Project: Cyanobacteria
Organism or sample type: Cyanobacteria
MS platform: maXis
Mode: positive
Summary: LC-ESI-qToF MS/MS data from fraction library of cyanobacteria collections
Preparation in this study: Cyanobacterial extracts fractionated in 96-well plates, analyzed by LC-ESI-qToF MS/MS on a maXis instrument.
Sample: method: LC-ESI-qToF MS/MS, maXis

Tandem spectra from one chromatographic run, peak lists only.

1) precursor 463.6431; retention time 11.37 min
226.9504=100.00, 242.2789=78.66, 461.3969=59.23, 240.2673=54.35, 202.8698=50.49, 158.9590=49.51, 365.2363=49.51, 128.9547=40.77, 236.9632=39.79, 327.9005=39.79, 173.0736=36.89, 461.3670=36.89, 393.2113=35.91, 401.2297=35.91, 461.2815=35.91, 256.0887=34.96, 394.1548=34.96, 397.2817=34.96, 457.7158=34.96

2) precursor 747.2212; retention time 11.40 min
709.3769=100.00, 711.3631=26.61, 710.3862=25.78, 494.5722=22.86, 193.1023=21.41, 158.9675=13.93, 492.0691=12.48, 172.1090=11.85, 744.8199=11.64, 711.4583=11.43, 366.1189=11.22, 167.0435=11.02, 744.5439=11.02, 451.6739=10.81, 498.2855=10.81, 270.0027=10.60, 236.0177=10.39, 166.0755=10.19, 226.9505=10.19, 694.3520=10.19, 174.0513=9.98, 344.8612=9.98, 405.3453=9.98, 472.9222=9.98, 242.1678=9.77, 468.7645=9.77, 708.4798=9.77, 709.5341=9.77, 333.0476=9.56, 564.9208=9.56, 391.7881=9.36, 744.1868=9.36, 188.0646=9.15, 247.1349=9.15, 438.8642=9.15, 600.5275=9.15

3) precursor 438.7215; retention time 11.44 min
371.1577=100.00, 437.1183=34.75, 370.9888=25.70, 242.3007=24.75, 360.0636=24.75, 350.7423=23.80, 403.3922=23.32, 123.1069=22.85, 131.0826=21.90, 121.0974=21.42, 435.2571=20.00, 436.1066=20.00, 105.0690=19.52, 186.2216=19.52, 406.7120=19.52, 422.4124=19.52, 430.7235=19.05, 158.9606=18.56, 208.0632=18.56, 295.0189=18.56, 415.7218=18.56, 436.2935=18.56, 175.1027=18.08, 226.9420=18.08, 183.1714=17.61, 208.0427=17.61, 214.2568=17.61, 427.3933=17.61, 300.2021=17.13, 360.0259=17.13

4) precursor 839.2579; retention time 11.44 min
226.9482=100.00, 702.8659=26.03, 566.8784=18.86, 634.8766=18.86, 620.4816=17.72, 158.9609=13.82, 362.9292=12.19, 837.5026=11.06, 430.9139=10.89, 529.1193=10.57, 198.0635=10.24, 498.9026=10.24, 837.1456=10.24, 363.9213=9.43, 455.1221=9.11, 473.1900=9.11, 756.5248=9.11, 337.1047=8.94, 703.8788=8.94, 836.1204=8.94, 215.0492=8.78, 291.1934=8.78, 445.2140=8.78, 687.4684=8.62, 242.9640=8.45, 491.1376=8.45, 199.1262=8.29, 219.0712=8.29, 184.0990=8.13, 200.9442=8.13, 432.9066=8.13, 93.0709=7.97, 125.0952=7.97, 141.1252=7.97, 197.1042=7.97, 466.0885=7.97

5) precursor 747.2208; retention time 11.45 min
709.3757=100.00, 710.3771=33.47, 711.3768=33.47, 745.3070=15.89, 226.9475=15.69, 744.8257=14.22, 494.5646=12.98, 745.6785=12.76, 745.3864=12.55, 146.0966=12.34, 693.3459=11.93, 744.5272=11.51, 308.9526=11.09, 648.3094=10.88, 336.2102=10.67, 671.5505=10.46, 158.9604=10.25, 196.0692=10.25, 473.9391=10.25, 747.2263=10.25, 288.0983=10.04, 354.1641=10.04, 709.5439=10.04, 304.0236=9.83, 582.8660=9.63, 425.1257=9.41, 521.4670=9.41, 546.3708=9.41, 143.0826=9.00, 227.2209=9.00, 289.2612=9.00, 415.2392=9.00, 698.4836=9.00, 166.0342=8.79, 301.2199=8.79, 310.1288=8.79

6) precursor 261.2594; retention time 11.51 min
189.0004=100.00, 243.1505=90.92, 259.1611=87.31, 259.0272=85.44, 135.0536=83.63, 241.1751=80.03, 146.9061=76.35, 178.9922=74.55, 259.1093=74.55, 112.0801=72.75, 148.0708=69.11, 259.2733=69.11, 169.0271=65.47, 259.0843=65.47

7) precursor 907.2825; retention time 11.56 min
226.9491=100.00, 362.9244=24.83, 904.5693=22.44, 158.9627=13.35, 904.3914=12.33, 306.2001=11.99, 498.8975=11.65, 905.2488=10.96, 386.9593=10.78, 634.8766=10.61, 770.8528=10.44, 903.5737=10.27, 228.9583=9.76, 566.8940=9.76, 220.0919=9.59, 516.2561=9.59, 547.1584=9.42, 572.2804=9.42, 702.8744=9.25, 252.2064=9.08, 429.1609=9.08, 430.9120=9.08, 499.1616=9.08, 870.4879=9.08, 378.2220=8.91, 138.0881=8.73, 220.0624=8.73, 228.0169=8.73, 366.1194=8.73, 645.0894=8.73, 904.2358=8.73, 160.1221=8.56, 346.2006=8.56, 903.7393=8.56, 179.0668=8.39, 226.1220=8.39

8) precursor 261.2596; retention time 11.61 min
259.2875=100.00, 149.9627=66.65, 149.8799=65.40, 259.1168=61.56, 103.9543=44.88

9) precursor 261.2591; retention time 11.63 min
259.1149=100.00, 233.1503=92.49, 89.0931=89.97, 222.9794=87.49, 259.2838=87.49

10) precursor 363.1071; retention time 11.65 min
226.9498=100.00, 158.9614=49.63, 228.9531=9.68, 75.9905=5.20, 297.2497=4.84, 360.3188=4.84, 335.1623=4.48, 361.2080=4.30, 252.8747=4.12, 227.9563=4.03, 145.1179=3.94, 167.0392=3.94, 193.8643=3.94, 361.1534=3.94, 342.9441=3.67, 361.2599=3.67, 131.0880=3.58, 196.0647=3.58, 156.9909=3.49, 301.1354=3.49, 160.9684=3.41, 193.1254=3.41, 361.0632=3.41, 297.2017=3.23, 324.0975=3.23

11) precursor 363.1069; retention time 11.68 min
226.9514=100.00, 158.9636=79.25, 326.0800=13.45, 361.2439=12.54, 149.8347=8.09, 360.3361=7.44, 361.1547=6.79, 207.1015=6.66, 135.0497=6.52, 90.9778=6.27, 223.9263=6.27, 223.9650=6.14, 227.9549=5.87, 360.2702=5.87, 273.1884=5.74, 117.0663=5.61, 176.9651=5.61, 351.2034=5.22, 318.9638=4.96, 228.9504=4.70, 324.0819=4.70, 159.9744=4.57, 252.8756=3.92

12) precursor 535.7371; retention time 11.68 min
218.0814=100.00, 285.1125=84.81, 175.0040=81.79, 533.3469=81.79, 496.2343=78.76, 128.0645=77.25, 187.0956=77.25, 532.3594=77.25, 533.4578=74.23, 265.9688=72.72, 226.9492=71.20, 453.7903=71.20, 492.5562=71.20, 498.5774=68.18, 533.4049=68.18, 230.0718=66.67, 520.5700=65.15, 439.5049=63.64, 280.2683=62.13, 284.2930=62.13, 533.8290=62.13, 204.9965=60.59, 399.2060=60.59, 420.8156=60.59, 467.4372=60.59, 323.0671=59.07, 184.8855=57.56, 316.8175=57.56, 372.2036=57.56, 397.7999=57.56, 255.1391=56.05, 319.7888=56.05, 378.3710=56.05

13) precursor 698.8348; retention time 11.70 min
430.9129=100.00, 226.9502=63.85, 566.8926=43.01, 362.9286=32.10, 696.4197=24.33, 294.9351=21.51, 634.8773=21.33, 697.1960=18.69, 498.9057=16.40, 696.3239=14.29, 696.0074=13.58, 630.5581=11.11, 521.2940=10.75, 453.6540=10.22, 669.9686=10.22, 697.2618=10.22, 664.4230=9.52, 476.1286=9.17, 241.1889=8.99, 522.6132=8.99, 690.3096=8.99, 483.5162=8.81, 207.0157=8.29, 444.1434=8.29, 158.9627=8.11, 634.5016=8.11

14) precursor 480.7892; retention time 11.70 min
441.3003=100.00, 270.3218=46.73, 257.2621=45.80, 352.9061=43.92, 353.1266=43.92, 182.0973=42.99, 158.9568=42.05, 254.2831=42.05, 479.2596=41.11, 248.0069=39.27, 289.1722=38.33, 447.2813=38.33, 478.0452=38.33, 478.3672=38.33, 201.1094=37.39, 256.2719=37.39, 195.1885=36.46, 353.4370=36.46, 253.2991=35.52, 380.4175=35.52, 404.1711=35.52, 414.2736=35.52, 478.1714=34.58, 110.0593=33.65, 242.2823=33.65, 249.1582=32.71, 343.1291=32.71, 360.3346=32.71, 463.0598=32.71, 442.3036=28.05

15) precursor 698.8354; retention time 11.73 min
430.9146=100.00, 226.9509=90.32, 566.8898=53.73, 362.9231=39.25, 498.8990=31.61, 696.6501=27.48, 696.4413=22.32, 697.3207=22.32, 696.0093=19.63, 158.9623=18.19, 697.1866=17.56, 294.9370=16.12, 696.3232=15.49, 696.5144=15.49, 697.2631=13.85, 191.1834=13.23, 696.7138=12.60, 696.2536=11.98, 696.2064=11.78, 314.1837=11.36, 628.3754=10.75, 620.3855=10.54, 656.5308=10.54, 689.7221=10.33, 173.1632=10.13, 268.2997=9.92

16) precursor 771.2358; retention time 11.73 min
226.9506=100.00, 158.9618=33.79, 430.9140=23.07, 498.9037=21.40, 566.8908=17.55, 634.8932=15.55, 769.5514=14.21, 362.9304=13.88, 769.1547=11.71, 157.1029=10.70, 263.1297=10.20, 432.9172=9.53, 499.9086=9.36, 258.9954=9.20, 569.9155=8.86, 753.5433=8.86, 133.0980=8.70, 248.0814=8.70, 431.9108=8.53, 738.7057=8.53, 147.1164=8.36, 344.1830=8.36, 90.9783=8.20, 172.0901=8.20, 173.0797=8.03, 217.0273=8.03, 139.0464=7.86, 159.1195=7.69, 181.0511=7.69, 279.0930=7.69, 405.1154=7.69, 694.4489=7.69, 155.0372=7.53, 210.0695=7.53, 498.2164=7.53, 768.8538=7.53

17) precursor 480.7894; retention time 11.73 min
243.1203=100.00, 242.1409=93.82, 111.1136=86.17, 443.3959=84.62, 109.0988=78.48, 442.2998=76.93, 235.1360=72.30, 479.2017=70.79, 287.0334=69.24, 405.0264=67.70, 252.2734=63.06, 157.0453=61.55, 254.2366=61.55, 284.3362=60.01, 477.5147=60.01, 355.2151=58.46, 478.2831=58.46, 265.9615=56.92, 242.2849=55.37, 478.5224=55.37, 254.2810=53.86, 256.2647=53.86, 347.2426=53.86, 459.3322=53.86, 466.3740=53.86, 477.4174=46.14

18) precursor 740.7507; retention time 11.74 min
619.2908=100.00, 559.2711=59.81, 620.2931=42.60, 560.2728=36.11, 561.2724=22.96, 587.2653=19.93, 738.2210=12.38, 739.2059=11.18, 621.2925=10.88, 738.5856=10.42, 540.8806=8.91, 698.4765=8.91, 515.2305=8.76, 739.0032=8.76, 736.5471=8.46, 431.4155=8.01, 737.6221=7.86, 203.1172=7.70, 229.1516=7.70, 154.0750=7.55, 246.7700=7.40, 491.7047=7.40, 537.9000=7.40, 175.0035=7.25, 485.2341=7.10, 504.7262=7.10, 179.9817=6.95, 139.0833=6.80, 738.3682=6.80, 130.0896=6.65, 197.9805=6.65, 235.1634=6.65, 501.2544=6.65, 706.2334=6.65, 430.9197=6.49, 676.0266=6.49

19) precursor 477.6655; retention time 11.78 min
243.1201=100.00, 228.2686=82.37, 475.3235=78.15, 284.3013=60.52, 475.5019=48.72, 407.3601=47.06, 476.0357=46.21, 327.8259=45.36, 176.1028=43.70, 191.1090=43.70, 424.7215=38.65, 439.2825=38.65, 475.1852=36.97, 226.2541=36.14, 434.9768=36.14, 256.2949=34.45, 257.2945=34.45, 259.1297=34.45, 297.1120=34.45, 441.2113=34.45, 299.0771=32.77, 439.3617=32.77, 413.2566=31.09, 437.2331=31.09, 448.1555=31.09, 251.0107=29.41, 271.3162=29.41

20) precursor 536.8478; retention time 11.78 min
454.7846=100.00, 520.5836=93.76, 533.5778=84.98, 534.5612=82.51, 342.9178=79.97, 534.4134=79.97, 467.8273=71.22, 393.0152=64.98, 138.0627=62.48, 180.1365=62.48, 533.3499=62.48, 284.8496=61.25, 395.4765=61.25, 450.2430=61.25, 256.2678=56.24, 445.7661=55.01, 381.7951=53.74, 135.0031=52.50, 336.8140=52.50, 353.0805=51.23, 439.1949=51.23, 534.3681=51.23, 158.9588=50.00, 200.9535=50.00, 242.1562=50.00, 479.3364=48.73, 492.5395=48.73, 266.9761=47.50, 413.2647=47.50, 198.1288=46.22, 433.3640=46.22, 506.5559=46.22, 284.2914=44.99, 480.3912=44.99, 535.2991=44.99

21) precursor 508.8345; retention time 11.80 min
507.3279=100.00, 506.5326=68.39, 270.3140=48.84, 282.3117=45.99, 371.1635=39.66, 256.2934=37.36, 441.2984=34.50, 449.4784=31.61, 115.0124=28.17, 313.1892=28.17, 374.9208=28.17, 506.5669=28.17, 305.1600=27.58, 158.9631=27.02, 258.2716=27.02, 256.2619=26.44, 507.1470=26.44, 507.1867=25.86, 177.1576=24.72, 226.9508=24.72, 372.1597=24.72, 442.8714=24.72, 502.1848=24.72, 245.9886=24.14, 283.3132=24.14, 284.2987=24.14, 330.1206=24.14, 406.3360=24.14, 506.8462=24.14

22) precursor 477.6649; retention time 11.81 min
435.3663=100.00, 456.6996=79.18, 476.0306=79.18, 474.8115=66.22, 166.0424=64.94, 245.1218=63.60, 256.2642=63.60, 393.2276=62.33, 248.1247=61.02, 252.0517=61.02, 475.3303=59.74, 226.9460=58.43, 458.4872=58.43, 186.0131=57.12, 158.9610=54.53, 475.1367=53.23, 476.1391=53.23, 166.9821=50.64, 186.1299=49.33, 431.9355=46.74, 475.4275=40.26, 474.4607=33.75

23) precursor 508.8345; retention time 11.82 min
282.3151=100.00, 506.4325=66.40, 439.1470=63.94, 507.3150=63.94, 506.5509=61.49, 505.5069=50.83, 477.3636=49.20, 284.2815=45.09, 256.2910=44.29, 395.2339=44.29, 158.9633=43.46, 448.4490=43.46, 475.3095=43.46, 439.0101=42.63, 116.9773=41.80, 184.8857=41.80, 441.3061=41.00, 222.1272=40.17, 259.2859=40.17, 492.2501=40.17, 140.9552=39.34, 236.9418=39.34, 442.0421=38.54, 500.4866=38.54, 312.3196=37.71, 313.1817=37.71, 155.0624=36.89, 313.7207=36.89, 371.1711=36.89, 501.5361=36.89, 236.1522=36.09, 447.2699=36.09, 158.1615=35.26, 270.3150=35.26, 387.2050=35.26, 449.2668=35.26

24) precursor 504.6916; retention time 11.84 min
502.4487=100.00, 439.1430=97.19, 501.3416=97.19, 440.1824=73.96, 145.1220=72.59, 422.2347=71.23, 93.0672=69.82, 171.0586=68.46, 252.8745=68.46, 502.5185=68.46, 198.1254=67.09, 95.0800=63.00, 388.8438=63.00, 184.8842=61.64, 256.3020=57.50, 489.1119=57.50, 371.1721=56.14, 469.1911=56.14, 283.2726=54.77, 307.8802=54.77, 395.1429=54.77, 426.3907=54.77, 463.2494=54.77, 256.2601=53.41, 292.2269=50.68, 375.2324=50.68, 244.0914=49.32, 280.2600=49.32

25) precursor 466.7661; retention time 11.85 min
226.9486=100.00, 464.5284=52.84, 75.1030=47.13, 329.0045=44.29, 153.0490=37.87, 277.1844=36.43, 464.3376=36.43, 211.0016=34.28, 410.0909=34.28, 463.7809=34.28, 464.1928=34.28, 464.4243=34.28, 425.1450=32.86, 162.9977=32.14, 458.0401=32.14, 312.3272=31.43, 430.0849=29.29, 363.7022=28.57, 158.9586=27.85, 183.2177=25.72, 352.7959=25.72, 420.3241=25.72, 464.2791=25.72, 427.2917=25.00

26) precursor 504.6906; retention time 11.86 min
502.4877=100.00, 502.4495=69.56, 427.9336=52.15, 141.0358=49.54, 242.0197=48.70, 249.1821=43.48, 309.2649=43.48, 235.1203=42.60, 323.8172=42.60, 213.1051=39.99, 315.1855=39.99, 502.1760=39.99, 334.0730=39.11, 254.2843=38.27, 322.2006=38.27, 381.1844=38.27, 502.3626=38.27, 256.2929=37.39, 263.1228=37.39, 501.3336=37.39, 501.3863=37.39, 326.3356=36.50, 182.8866=34.78, 438.0400=34.78, 370.1473=33.91, 247.0071=33.03, 270.3139=33.03, 371.1816=33.03, 371.1528=32.17, 471.9803=32.17, 472.3435=31.31

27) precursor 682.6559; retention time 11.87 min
362.9268=100.00, 679.4548=91.16, 680.5461=73.44, 160.1348=72.17, 625.6985=68.36, 352.1011=65.82, 536.6859=65.82, 142.0774=64.55, 160.9693=64.55, 294.2513=62.01, 369.1870=62.01, 152.0757=59.47, 415.1958=59.47, 200.9504=58.25, 322.0651=58.25, 345.0023=58.25, 602.3439=58.25, 368.2319=56.98, 456.1556=56.98, 529.1529=56.98, 663.3995=56.98, 135.0838=55.71, 392.8253=55.71, 615.5616=55.71, 623.3217=55.71, 111.0546=54.44, 358.0664=54.44, 416.0639=54.44, 147.0558=53.17, 210.0748=53.17, 226.9484=53.17, 341.0187=53.17, 378.1913=53.17, 391.3045=53.17, 495.2897=53.17, 644.3607=53.17

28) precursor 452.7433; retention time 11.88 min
256.2292=100.00, 416.0801=96.36, 414.2557=80.01, 142.9349=78.16, 187.0295=78.16, 450.2043=78.16, 228.2695=76.37, 436.4423=76.37, 122.0939=74.52, 154.0401=74.52, 154.1216=72.73, 450.2845=72.73, 190.9685=70.88, 240.2615=70.88, 337.0692=69.09, 223.0746=67.27, 257.2654=67.27, 374.3971=67.27, 188.9802=65.45, 184.1697=63.63, 439.6740=63.63

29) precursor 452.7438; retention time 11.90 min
385.1802=100.00, 102.0422=66.16, 280.1437=66.16, 139.0314=64.76, 321.1515=64.76, 376.0119=60.55, 418.0703=60.55, 430.9104=60.55, 174.9373=59.15, 371.1661=59.15, 103.0557=57.74, 194.0466=56.34, 216.9125=56.34, 451.0869=56.34, 158.9710=52.10, 450.1492=52.10, 192.0092=50.70, 112.0739=49.30, 158.0792=49.30, 450.8588=49.30, 413.2560=46.46, 451.2216=45.06

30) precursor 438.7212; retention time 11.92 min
371.1630=100.00, 349.3848=37.15, 426.7740=34.99, 226.9517=34.30, 271.1293=33.57, 436.0958=33.57, 324.1075=32.14, 242.2768=31.42, 301.0001=31.42, 333.0231=29.28, 360.0045=28.57, 436.3346=28.57, 347.7020=27.86, 160.1144=27.14, 341.9345=27.14, 412.1932=27.14, 279.0428=25.71, 373.1203=25.71, 422.2766=25.71, 205.0327=25.00, 291.2216=25.00, 377.2287=25.00, 436.1313=25.00, 437.1122=25.00, 389.1706=23.57

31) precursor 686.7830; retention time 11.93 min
158.9629=100.00, 127.0303=77.32, 265.9709=73.28, 684.4500=73.28, 685.1262=70.63, 683.4319=66.64, 274.0596=65.29, 308.2791=65.29, 685.2502=65.29, 173.1551=62.64, 238.1844=62.64, 617.5363=62.64, 369.2408=61.29, 412.1690=61.29, 237.1415=59.99, 409.0402=59.99, 566.8866=59.99, 685.1895=59.99, 362.9250=58.64, 602.4859=58.64, 214.1668=57.30, 91.0552=55.99, 212.0754=55.99, 380.1094=55.99, 369.2752=54.65, 488.2642=54.65, 535.2491=54.65, 226.9510=53.30, 350.8070=53.30, 359.2574=53.30, 369.1835=53.30, 415.1596=53.30, 252.8834=52.00, 486.7836=52.00, 616.5386=52.00, 649.4725=52.00

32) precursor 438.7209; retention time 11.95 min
384.3832=100.00, 371.1649=71.44, 301.1715=65.93, 436.1153=60.42, 112.1176=56.05, 437.1055=53.83, 184.8935=52.75, 226.9461=52.75, 302.9771=52.75, 190.8964=51.67, 195.9828=51.67, 436.2455=51.67, 291.0813=50.54, 359.2938=49.46, 111.1193=48.35, 368.9923=48.35, 213.0784=47.25, 304.9680=47.25, 214.0204=46.17, 214.2472=46.17, 277.0113=46.17, 301.1405=46.17, 373.1573=46.17, 242.2856=45.06, 436.2955=45.06, 168.1071=43.95, 221.1997=43.95, 366.1642=43.95, 406.0662=42.85, 436.2092=42.85, 218.9328=41.76, 243.9512=41.76, 372.1641=41.76, 210.0511=40.66, 305.8512=40.66, 432.0459=40.66

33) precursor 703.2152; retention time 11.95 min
430.9117=100.00, 226.9489=89.31, 158.9605=42.29, 698.9916=24.62, 498.9004=23.68, 362.9250=17.86, 701.3942=15.42, 701.6692=14.48, 432.9149=12.22, 701.4705=11.47, 122.0935=10.90, 499.9038=10.90, 406.1023=9.96, 524.6023=9.96, 634.8778=9.96, 359.1015=9.59, 154.0545=9.21, 227.9683=8.65, 288.2334=8.65, 521.1626=8.65, 699.4924=8.65, 260.1610=8.46, 430.1744=8.27, 669.4534=8.27, 415.1945=8.08, 700.5732=8.08, 294.9363=7.89, 494.5770=7.89, 249.9641=7.71, 308.1243=7.71, 660.4733=7.71, 249.2442=7.52, 260.2348=7.52, 287.2006=7.52, 618.5154=7.52, 657.5475=7.52

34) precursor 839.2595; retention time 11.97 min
226.9480=100.00, 566.8875=39.70, 702.8643=36.47, 634.8734=29.98, 498.8965=27.39, 430.9111=24.79, 837.6016=19.93, 837.5432=16.70, 362.9189=15.56, 158.9627=13.61, 489.2171=10.70, 836.1340=10.21, 836.2718=10.05, 837.2124=10.05, 173.0734=9.72, 770.8408=9.56, 837.3192=9.56, 279.1582=9.40, 566.9815=9.24, 458.1411=9.08, 556.2004=8.91, 835.4313=8.91, 836.3111=8.91, 158.1039=8.75, 824.2123=8.75, 184.8774=8.59, 216.9179=8.59, 363.9328=8.59, 370.0927=8.26, 371.1960=8.26, 381.0125=8.26, 447.3242=8.26, 459.1207=8.26, 277.1837=8.11, 527.1167=8.11, 575.8547=8.11

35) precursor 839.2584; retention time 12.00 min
226.9500=100.00, 566.8888=48.63, 430.9115=43.31, 702.8552=39.99, 498.9051=20.18, 837.5615=16.33, 634.8737=15.78, 158.9605=14.67, 836.3341=13.57, 362.9246=12.84, 283.1727=11.74, 419.0973=9.36, 565.2294=9.36, 704.8608=9.36, 238.0431=9.17, 657.4833=9.17, 143.0872=8.99, 297.2043=8.99, 181.0454=8.81, 533.1569=8.81, 125.0911=8.62, 166.1143=8.62, 458.2787=8.62, 684.7031=8.62, 771.4826=8.62, 430.9768=8.44, 448.1802=8.44, 157.0927=8.26, 159.9712=8.26, 265.9675=8.26, 357.2198=8.26, 450.0651=8.26, 462.1246=8.26, 770.5970=8.26, 836.1523=8.26, 474.4606=8.07

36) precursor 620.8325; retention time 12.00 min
520.5821=100.00, 300.3409=97.34, 583.4773=93.31, 226.9509=82.64, 340.3834=77.32, 619.3106=72.01, 413.6810=67.98, 534.1221=67.98, 137.0435=63.99, 576.3626=63.99, 156.0569=62.67, 167.0053=62.67, 396.8979=61.34, 600.5336=61.34, 311.2890=60.01, 492.2643=58.68, 550.4498=58.68, 290.1021=57.31, 430.9055=55.98, 158.9561=54.65, 350.3225=54.65, 385.1885=54.65, 581.4863=53.32, 582.4933=53.32, 254.2774=51.99, 579.4431=51.99, 617.4839=51.99, 381.9735=50.66, 523.6064=50.66, 618.3394=50.66, 314.3737=49.34, 367.2132=49.34, 574.2055=49.34, 352.9081=47.98, 565.1490=47.98, 618.5897=47.98

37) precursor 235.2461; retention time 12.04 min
213.0132=100.00, 135.0567=98.07, 177.0988=92.03, 150.0881=84.02, 123.1145=70.01, 225.2115=70.01, 233.0975=66.02

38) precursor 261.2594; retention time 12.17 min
188.9801=100.00, 257.7921=98.03, 178.9870=80.02, 180.0080=74.01, 259.1228=74.01, 244.8508=72.00, 259.2894=70.02

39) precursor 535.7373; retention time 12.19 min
532.4746=100.00, 533.4720=98.56, 284.2932=53.42, 533.5730=27.25, 533.2326=26.89, 533.8598=22.59, 336.8028=21.87, 533.8184=21.15, 362.9153=20.09, 369.9600=19.73, 532.8651=19.73, 277.8840=18.65, 521.3140=18.65, 226.9491=18.29, 265.2672=18.29, 449.2890=18.29, 301.1485=17.93, 363.1727=17.93, 133.1024=17.21, 492.4323=17.21, 253.1904=16.85, 337.1754=16.85, 436.4842=16.85, 270.2814=16.50, 470.1754=16.50, 528.9244=16.50, 177.0016=16.14, 254.8299=15.78, 341.3518=15.78

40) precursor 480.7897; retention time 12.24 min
478.5268=100.00, 477.2899=76.15, 265.9574=74.62, 254.2770=70.14, 226.9544=68.67, 366.2677=68.67, 278.8927=65.67, 455.7047=65.67, 145.0861=64.19, 214.2509=64.19, 464.5095=64.19, 308.3239=62.69, 216.9270=61.19, 109.9626=59.72, 222.2193=59.72, 465.5248=59.72, 421.2379=55.24, 441.2911=55.24, 479.2481=53.74, 128.9502=52.24, 478.3784=38.81
